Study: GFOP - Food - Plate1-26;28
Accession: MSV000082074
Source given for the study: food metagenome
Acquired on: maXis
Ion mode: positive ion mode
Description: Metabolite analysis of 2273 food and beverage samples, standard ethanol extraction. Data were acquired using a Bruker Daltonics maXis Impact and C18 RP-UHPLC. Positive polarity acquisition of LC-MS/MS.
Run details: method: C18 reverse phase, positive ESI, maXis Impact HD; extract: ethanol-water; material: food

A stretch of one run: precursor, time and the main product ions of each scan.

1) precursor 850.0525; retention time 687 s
OTHER PEAKS (below 25%) at m/z 283.261, 284.265, 847.530, 848.037.
MAIN PEAKS (above 25% of base peak) at m/z 850.050.

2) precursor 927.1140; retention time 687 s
OTHER PEAKS (below 25%) at m/z 132.102, 133.086, 284.265, 285.268, 393.203, 481.259, 587.413, 893.578, 894.074, 923.577, 924.075, 924.577, 925.077.
MAIN PEAKS (above 25% of base peak) at m/z 283.261.

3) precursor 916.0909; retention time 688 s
OTHER PEAKS (below 25%) at m/z 133.086, 283.261, 284.264, 913.607, 914.107.
MAIN PEAKS (above 25% of base peak) at m/z 916.090.

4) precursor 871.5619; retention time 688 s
OTHER PEAKS (below 25%) at m/z 133.085, 283.261, 284.265, 869.586.
MAIN PEAKS (above 25% of base peak) at m/z 871.562.

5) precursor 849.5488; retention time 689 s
OTHER PEAKS (below 25%) at m/z 89.061, 133.085, 283.261, 284.264.
MAIN PEAKS (above 25% of base peak) at m/z 849.549.

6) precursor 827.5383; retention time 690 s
OTHER PEAKS (below 25%) at m/z 133.086, 184.073, 283.262, 284.264, 826.020.
MAIN PEAKS (above 25% of base peak) at m/z 827.536.

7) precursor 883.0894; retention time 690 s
OTHER PEAKS (below 25%) at m/z 133.085, 239.235, 284.265, 285.270, 437.234, 499.359, 543.381, 849.547, 879.552, 880.052, 880.548, 881.053.
MAIN PEAKS (above 25% of base peak) at m/z 283.262.

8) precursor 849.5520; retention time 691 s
OTHER PEAKS (below 25%) at m/z 283.262, 284.266.
MAIN PEAKS (above 25% of base peak) at m/z 849.550.

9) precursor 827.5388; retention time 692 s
OTHER PEAKS (below 25%) at m/z 133.086, 184.071, 283.262, 284.265.
MAIN PEAKS (above 25% of base peak) at m/z 827.537.

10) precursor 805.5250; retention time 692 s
OTHER PEAKS (below 25%) at m/z 184.072, 283.262, 284.265, 619.469, 803.541.
MAIN PEAKS (above 25% of base peak) at m/z 805.524.

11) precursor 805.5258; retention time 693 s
OTHER PEAKS (below 25%) at m/z 184.073, 283.262, 284.266, 802.538.
MAIN PEAKS (above 25% of base peak) at m/z 805.525.

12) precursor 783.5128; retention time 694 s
OTHER PEAKS (below 25%) at m/z 124.999, 164.008, 184.073, 185.076, 283.262, 284.264, 623.497, 645.481, 646.486, 743.460, 779.563, 780.561, 781.558.
MAIN PEAKS (above 25% of base peak) at m/z 783.512.

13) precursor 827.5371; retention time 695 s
OTHER PEAKS (below 25%) at m/z 283.262, 284.266.
MAIN PEAKS (above 25% of base peak) at m/z 827.537.

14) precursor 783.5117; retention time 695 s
OTHER PEAKS (below 25%) at m/z 184.072, 185.075, 283.262, 284.265, 623.500, 645.482, 646.488, 743.461, 780.553, 781.551.
MAIN PEAKS (above 25% of base peak) at m/z 783.511.

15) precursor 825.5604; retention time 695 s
OTHER PEAKS (below 25%) at m/z 133.085, 184.071, 239.235, 284.266, 285.270, 305.157, 349.187, 499.356, 543.385, 823.552.
MAIN PEAKS (above 25% of base peak) at m/z 283.262.

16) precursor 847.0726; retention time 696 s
OTHER PEAKS (below 25%) at m/z 133.085, 239.234, 284.266, 481.263, 499.361, 525.287, 543.385, 569.315, 587.402, 843.501, 843.553, 844.054, 844.525.
MAIN PEAKS (above 25% of base peak) at m/z 283.262.

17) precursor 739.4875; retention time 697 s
OTHER PEAKS (below 25%) at m/z 95.085, 147.121, 184.074, 263.241, 283.263, 284.264, 306.278, 337.271, 600.503, 601.515, 736.440, 737.458.
MAIN PEAKS (above 25% of base peak) at m/z 599.504, 739.485.

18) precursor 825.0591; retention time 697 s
OTHER PEAKS (below 25%) at m/z 133.085, 184.072, 239.230, 255.232, 264.270, 284.263, 285.265, 437.236, 455.323, 481.258, 499.356, 675.455, 823.536.
MAIN PEAKS (above 25% of base peak) at m/z 283.262.

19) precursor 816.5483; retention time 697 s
OTHER PEAKS (below 25%) at m/z 133.087, 284.265, 285.266, 455.333, 783.508, 784.010, 784.525, 784.999, 813.020, 813.519, 814.008, 814.508, 815.042.
MAIN PEAKS (above 25% of base peak) at m/z 283.262.

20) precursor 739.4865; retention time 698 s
OTHER PEAKS (below 25%) at m/z 123.116, 163.142, 184.076, 263.237, 283.262, 284.266, 306.281, 337.276, 599.501, 600.506, 601.508, 736.461, 737.484.
MAIN PEAKS (above 25% of base peak) at m/z 739.486.

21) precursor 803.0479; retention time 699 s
OTHER PEAKS (below 25%) at m/z 89.061, 133.090, 146.981, 239.234, 284.265, 437.230, 481.257, 575.505, 619.471, 799.477, 800.485, 801.481.
MAIN PEAKS (above 25% of base peak) at m/z 184.073, 283.261.

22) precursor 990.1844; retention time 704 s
OTHER PEAKS (below 25%) at m/z 117.091, 157.113, 175.130, 273.186, 505.338, 679.463, 737.498, 738.503, 795.548, 853.584, 988.140, 988.470, 988.647.
MAIN PEAKS (above 25% of base peak) at m/z 990.184.

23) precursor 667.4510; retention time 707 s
OTHER PEAKS (below 25%) at m/z 157.103, 186.128, 380.242, 389.249, 409.264, 447.292, 467.307, 496.327, 505.334, 563.369, 621.417, 664.518, 665.559.
MAIN PEAKS (above 25% of base peak) at m/z 667.450.

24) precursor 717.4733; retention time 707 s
OTHER PEAKS (below 25%) at m/z 283.260, 284.263, 311.296, 573.487, 577.516, 714.975, 715.456, 715.545, 715.719, 715.790.
MAIN PEAKS (above 25% of base peak) at m/z 717.473.

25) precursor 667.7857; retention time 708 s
OTHER PEAKS (below 25%) at m/z 117.090, 175.134, 283.260, 311.297, 409.261, 438.782, 447.288, 467.306, 496.830, 505.333, 563.370, 664.564, 665.561.
MAIN PEAKS (above 25% of base peak) at m/z 667.785.

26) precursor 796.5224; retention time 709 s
OTHER PEAKS (below 25%) at m/z 262.251, 283.262, 284.266, 663.447, 761.497, 792.594, 793.042, 793.492, 793.609, 794.052, 794.196, 794.535, 794.870.
MAIN PEAKS (above 25% of base peak) at m/z 796.518.

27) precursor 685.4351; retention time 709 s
OTHER PEAKS (below 25%) at m/z 683.435.
MAIN PEAKS (above 25% of base peak) at m/z 685.434.

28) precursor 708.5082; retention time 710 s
OTHER PEAKS (below 25%) at m/z 283.261, 439.201, 440.207, 496.271, 553.336, 609.396, 665.466.
MAIN PEAKS (above 25% of base peak) at m/z 495.264, 551.327, 552.330, 607.389, 608.394, 663.453, 664.457.

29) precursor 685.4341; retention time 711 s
MAIN PEAKS (above 25% of base peak) at m/z 685.434.

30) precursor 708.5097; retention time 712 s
OTHER PEAKS (below 25%) at m/z 439.201, 440.202, 496.263, 497.275, 553.334, 609.398, 665.458.
MAIN PEAKS (above 25% of base peak) at m/z 495.265, 551.327, 552.331, 607.390, 608.393, 663.451, 664.457.

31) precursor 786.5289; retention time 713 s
OTHER PEAKS (below 25%) at m/z 123.091, 164.008, 495.265, 496.269, 551.325, 552.328, 607.386, 608.391, 645.482, 663.454, 664.456, 743.458.
MAIN PEAKS (above 25% of base peak) at m/z 124.086, 125.082.

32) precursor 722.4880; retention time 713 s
OTHER PEAKS (below 25%) at m/z 439.202, 495.264, 496.268, 551.327, 552.329, 607.389, 608.389, 663.450, 664.455.
MAIN PEAKS (above 25% of base peak) at m/z 685.433, 686.437.

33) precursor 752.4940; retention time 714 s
OTHER PEAKS (below 25%) at m/z 87.056, 184.074, 283.263, 284.264, 495.265, 551.325, 607.392, 663.449, 664.458, 749.029, 749.529, 750.018, 750.503.
MAIN PEAKS (above 25% of base peak) at m/z 752.494.

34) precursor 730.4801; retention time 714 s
OTHER PEAKS (below 25%) at m/z 184.074, 283.262, 284.267, 685.434, 687.440, 688.439, 727.013, 727.480, 727.542, 727.983.
MAIN PEAKS (above 25% of base peak) at m/z 686.437, 730.480.

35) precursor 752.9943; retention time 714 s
OTHER PEAKS (below 25%) at m/z 176.994, 184.074, 283.261, 284.264, 389.304, 495.264, 551.336, 608.394, 663.461, 749.544, 750.165, 750.521, 751.492.
MAIN PEAKS (above 25% of base peak) at m/z 752.994.

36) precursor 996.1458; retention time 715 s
OTHER PEAKS (below 25%) at m/z 283.262, 284.264, 311.293, 312.295, 952.133, 993.150, 993.653, 994.133, 994.635.
MAIN PEAKS (above 25% of base peak) at m/z 996.145.

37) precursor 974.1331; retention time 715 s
OTHER PEAKS (below 25%) at m/z 133.085, 283.262, 284.262, 311.293, 312.293, 971.608, 972.113, 972.627.
MAIN PEAKS (above 25% of base peak) at m/z 974.132.

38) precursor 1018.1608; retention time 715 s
OTHER PEAKS (below 25%) at m/z 133.084, 283.262, 311.292, 312.296, 930.097, 930.604, 1015.177, 1015.652, 1016.155, 1016.631.
MAIN PEAKS (above 25% of base peak) at m/z 1018.159.

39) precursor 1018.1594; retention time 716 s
OTHER PEAKS (below 25%) at m/z 133.084, 283.263, 284.268, 311.293, 312.297, 525.288, 930.607, 1015.193, 1015.658, 1016.148, 1016.645.
MAIN PEAKS (above 25% of base peak) at m/z 1018.160.

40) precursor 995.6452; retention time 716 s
OTHER PEAKS (below 25%) at m/z 133.088, 177.113, 283.260, 284.267, 311.294, 312.296, 393.209, 993.163, 993.634, 994.137.
MAIN PEAKS (above 25% of base peak) at m/z 995.645.

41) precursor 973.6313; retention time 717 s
OTHER PEAKS (below 25%) at m/z 133.086, 283.262, 284.267, 311.296, 312.298, 481.263, 971.149, 971.650, 972.117.
MAIN PEAKS (above 25% of base peak) at m/z 973.631.

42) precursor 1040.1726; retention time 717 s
OTHER PEAKS (below 25%) at m/z 133.085, 283.261, 284.264, 311.294, 312.294, 952.114, 952.624, 973.615, 996.149, 1037.188, 1037.679, 1038.158, 1038.671.
MAIN PEAKS (above 25% of base peak) at m/z 1040.173.

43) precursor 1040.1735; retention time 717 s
OTHER PEAKS (below 25%) at m/z 133.086, 283.261, 284.269, 311.292, 312.295, 952.125, 1037.191, 1037.699, 1038.179, 1038.647.
MAIN PEAKS (above 25% of base peak) at m/z 1040.173.

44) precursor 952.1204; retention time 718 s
OTHER PEAKS (below 25%) at m/z 133.083, 283.262, 284.267, 311.293, 312.298, 949.148, 949.632, 950.103, 950.619.
MAIN PEAKS (above 25% of base peak) at m/z 952.121.

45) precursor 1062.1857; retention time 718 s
OTHER PEAKS (below 25%) at m/z 177.113, 283.262, 284.265, 311.295, 312.296, 974.128, 974.637, 996.157, 996.659, 1017.656, 1059.691, 1060.188, 1060.665.
MAIN PEAKS (above 25% of base peak) at m/z 1062.185.

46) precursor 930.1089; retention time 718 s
OTHER PEAKS (below 25%) at m/z 283.261, 284.265, 311.295, 312.297, 525.287, 927.594, 928.091, 928.601.
MAIN PEAKS (above 25% of base peak) at m/z 930.108.

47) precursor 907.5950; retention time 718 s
OTHER PEAKS (below 25%) at m/z 283.261, 284.267, 311.294, 312.297, 905.111, 905.593, 906.074.
MAIN PEAKS (above 25% of base peak) at m/z 907.595.

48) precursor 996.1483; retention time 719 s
OTHER PEAKS (below 25%) at m/z 133.086, 283.263, 284.266, 311.294, 312.298, 993.169, 993.661, 994.142, 994.627.
MAIN PEAKS (above 25% of base peak) at m/z 996.147.

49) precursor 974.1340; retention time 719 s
OTHER PEAKS (below 25%) at m/z 133.086, 283.262, 284.266, 311.294, 312.295, 971.654, 972.140.
MAIN PEAKS (above 25% of base peak) at m/z 974.134.

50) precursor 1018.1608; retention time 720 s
OTHER PEAKS (below 25%) at m/z 133.085, 283.263, 284.266, 311.295, 312.298, 1015.183, 1015.669, 1016.172, 1016.651.
MAIN PEAKS (above 25% of base peak) at m/z 1018.161.

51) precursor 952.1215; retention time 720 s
OTHER PEAKS (below 25%) at m/z 283.263, 284.267, 311.295, 312.299, 949.147, 949.628, 950.122, 950.612.
MAIN PEAKS (above 25% of base peak) at m/z 952.121.

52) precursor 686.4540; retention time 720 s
OTHER PEAKS (below 25%) at m/z 283.263, 284.268, 683.436.
MAIN PEAKS (above 25% of base peak) at m/z 686.455.

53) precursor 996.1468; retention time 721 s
OTHER PEAKS (below 25%) at m/z 133.086, 283.263, 284.267, 311.294, 312.298, 993.163, 993.667, 994.169.
MAIN PEAKS (above 25% of base peak) at m/z 996.147.

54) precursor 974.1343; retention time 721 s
OTHER PEAKS (below 25%) at m/z 133.086, 283.263, 284.266, 311.293, 312.297, 971.643, 972.140, 972.621.
MAIN PEAKS (above 25% of base peak) at m/z 974.134.

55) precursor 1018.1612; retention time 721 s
OTHER PEAKS (below 25%) at m/z 133.085, 283.263, 284.266, 311.293, 312.297, 1015.181, 1015.681, 1016.176.
MAIN PEAKS (above 25% of base peak) at m/z 1018.160.

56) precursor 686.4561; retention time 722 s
OTHER PEAKS (below 25%) at m/z 283.262, 284.272, 615.496, 616.495, 617.505, 683.425.
MAIN PEAKS (above 25% of base peak) at m/z 686.454.

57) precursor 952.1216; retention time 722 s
OTHER PEAKS (below 25%) at m/z 283.262, 284.264, 311.293, 312.297, 949.616.
MAIN PEAKS (above 25% of base peak) at m/z 952.120.

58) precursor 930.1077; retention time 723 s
OTHER PEAKS (below 25%) at m/z 133.085, 283.262, 284.264, 311.294, 312.297, 927.617.
MAIN PEAKS (above 25% of base peak) at m/z 930.107.

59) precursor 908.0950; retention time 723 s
OTHER PEAKS (below 25%) at m/z 133.085, 283.262, 284.267, 311.293, 312.295, 906.081.
MAIN PEAKS (above 25% of base peak) at m/z 908.094.

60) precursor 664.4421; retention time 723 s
OTHER PEAKS (below 25%) at m/z 283.263, 284.263, 379.280, 661.538, 662.536.
MAIN PEAKS (above 25% of base peak) at m/z 664.442.

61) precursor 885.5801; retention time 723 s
OTHER PEAKS (below 25%) at m/z 109.099, 133.086, 283.261, 284.265, 311.294, 312.294, 883.577, 884.056.
MAIN PEAKS (above 25% of base peak) at m/z 885.579.

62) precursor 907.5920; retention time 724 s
OTHER PEAKS (below 25%) at m/z 133.088, 177.112, 283.214, 283.262, 284.264, 311.294, 312.298.
MAIN PEAKS (above 25% of base peak) at m/z 907.594.

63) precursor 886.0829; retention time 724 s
OTHER PEAKS (below 25%) at m/z 133.083, 283.262, 284.264, 311.292, 312.296, 883.572, 883.654, 884.063, 884.441, 884.540.
MAIN PEAKS (above 25% of base peak) at m/z 886.083.

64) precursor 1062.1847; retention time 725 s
OTHER PEAKS (below 25%) at m/z 89.059, 283.263, 311.291, 312.299.
MAIN PEAKS (above 25% of base peak) at m/z 1062.186.

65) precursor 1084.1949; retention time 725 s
OTHER PEAKS (below 25%) at m/z 283.263, 311.294, 1082.692.
MAIN PEAKS (above 25% of base peak) at m/z 1084.198.

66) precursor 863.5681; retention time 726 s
OTHER PEAKS (below 25%) at m/z 133.085, 283.263, 284.265, 311.294, 312.291.
MAIN PEAKS (above 25% of base peak) at m/z 863.569.

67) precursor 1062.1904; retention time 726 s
OTHER PEAKS (below 25%) at m/z 283.265, 284.266, 311.296, 1059.681, 1060.670.
MAIN PEAKS (above 25% of base peak) at m/z 1062.186.

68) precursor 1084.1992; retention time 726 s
OTHER PEAKS (below 25%) at m/z 283.263, 311.294.
MAIN PEAKS (above 25% of base peak) at m/z 1084.197.

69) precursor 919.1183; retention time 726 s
OTHER PEAKS (below 25%) at m/z 133.085, 284.266, 305.158, 437.246, 525.282, 885.574, 886.090, 915.585, 916.087, 916.577, 917.073.
MAIN PEAKS (above 25% of base peak) at m/z 283.262, 311.294, 312.299.

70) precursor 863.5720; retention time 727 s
OTHER PEAKS (below 25%) at m/z 89.060, 133.089, 177.116, 283.262, 284.267, 311.296, 312.297.
MAIN PEAKS (above 25% of base peak) at m/z 863.569.

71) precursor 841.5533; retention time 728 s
OTHER PEAKS (below 25%) at m/z 283.265, 311.293, 312.295, 839.535, 839.613.
MAIN PEAKS (above 25% of base peak) at m/z 841.555.

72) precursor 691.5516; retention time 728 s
OTHER PEAKS (below 25%) at m/z 688.461, 688.969, 689.478.
MAIN PEAKS (above 25% of base peak) at m/z 691.548.

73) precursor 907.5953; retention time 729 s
OTHER PEAKS (below 25%) at m/z 283.262, 284.267, 311.294, 312.298.
MAIN PEAKS (above 25% of base peak) at m/z 907.595.

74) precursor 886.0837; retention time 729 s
OTHER PEAKS (below 25%) at m/z 283.263, 284.266, 311.293, 312.299.
MAIN PEAKS (above 25% of base peak) at m/z 886.083.

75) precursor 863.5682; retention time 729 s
OTHER PEAKS (below 25%) at m/z 283.263, 284.266, 311.293, 312.297.
MAIN PEAKS (above 25% of base peak) at m/z 863.568.

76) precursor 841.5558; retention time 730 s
OTHER PEAKS (below 25%) at m/z 283.263, 284.266, 311.294, 312.298.
MAIN PEAKS (above 25% of base peak) at m/z 841.555.

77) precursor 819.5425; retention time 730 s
OTHER PEAKS (below 25%) at m/z 133.087, 184.071, 283.262, 284.263, 311.293, 312.297.
MAIN PEAKS (above 25% of base peak) at m/z 819.543.

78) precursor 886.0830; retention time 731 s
OTHER PEAKS (below 25%) at m/z 283.263, 284.268, 311.293, 312.297.
MAIN PEAKS (above 25% of base peak) at m/z 886.083.

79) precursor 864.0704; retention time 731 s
OTHER PEAKS (below 25%) at m/z 283.263, 284.268, 311.295, 312.298.
MAIN PEAKS (above 25% of base peak) at m/z 864.069.

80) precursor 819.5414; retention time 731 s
OTHER PEAKS (below 25%) at m/z 283.264, 284.269, 311.291, 312.296.
MAIN PEAKS (above 25% of base peak) at m/z 819.542.

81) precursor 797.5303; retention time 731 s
OTHER PEAKS (below 25%) at m/z 184.072, 283.262, 311.295, 312.296, 794.495, 795.536.
MAIN PEAKS (above 25% of base peak) at m/z 797.528.

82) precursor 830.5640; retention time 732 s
OTHER PEAKS (below 25%) at m/z 133.084, 177.112, 184.072, 284.263, 285.272, 312.297, 827.523, 829.024.
MAIN PEAKS (above 25% of base peak) at m/z 283.262, 311.293.

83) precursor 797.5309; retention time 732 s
OTHER PEAKS (below 25%) at m/z 283.263, 311.294, 794.502.
MAIN PEAKS (above 25% of base peak) at m/z 797.530.

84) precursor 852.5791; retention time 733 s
OTHER PEAKS (below 25%) at m/z 284.266, 312.295, 819.541, 820.044, 820.554, 849.544, 850.036.
MAIN PEAKS (above 25% of base peak) at m/z 283.262, 311.296.

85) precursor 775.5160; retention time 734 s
OTHER PEAKS (below 25%) at m/z 184.073, 283.261, 284.270, 311.292.
MAIN PEAKS (above 25% of base peak) at m/z 775.517.

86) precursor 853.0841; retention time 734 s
OTHER PEAKS (below 25%) at m/z 133.085, 284.265, 819.544, 820.036, 820.546, 821.050, 849.549, 850.047, 850.555, 851.039, 851.529.
MAIN PEAKS (above 25% of base peak) at m/z 283.262, 311.294, 312.299.

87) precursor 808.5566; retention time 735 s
OTHER PEAKS (below 25%) at m/z 184.073, 284.266, 312.297, 775.509, 776.022, 776.518, 805.518, 806.521.
MAIN PEAKS (above 25% of base peak) at m/z 283.264, 311.294.

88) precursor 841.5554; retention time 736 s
OTHER PEAKS (below 25%) at m/z 283.263, 284.268, 311.294, 312.297.
MAIN PEAKS (above 25% of base peak) at m/z 841.555.

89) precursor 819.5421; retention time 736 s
OTHER PEAKS (below 25%) at m/z 283.261, 284.268, 311.294, 312.296.
MAIN PEAKS (above 25% of base peak) at m/z 819.542.

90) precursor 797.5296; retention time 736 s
OTHER PEAKS (below 25%) at m/z 283.264, 284.266, 311.293, 312.297.
MAIN PEAKS (above 25% of base peak) at m/z 797.529.

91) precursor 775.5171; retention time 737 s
OTHER PEAKS (below 25%) at m/z 146.982, 184.073, 283.263, 284.267, 311.294, 312.297.
MAIN PEAKS (above 25% of base peak) at m/z 775.516.
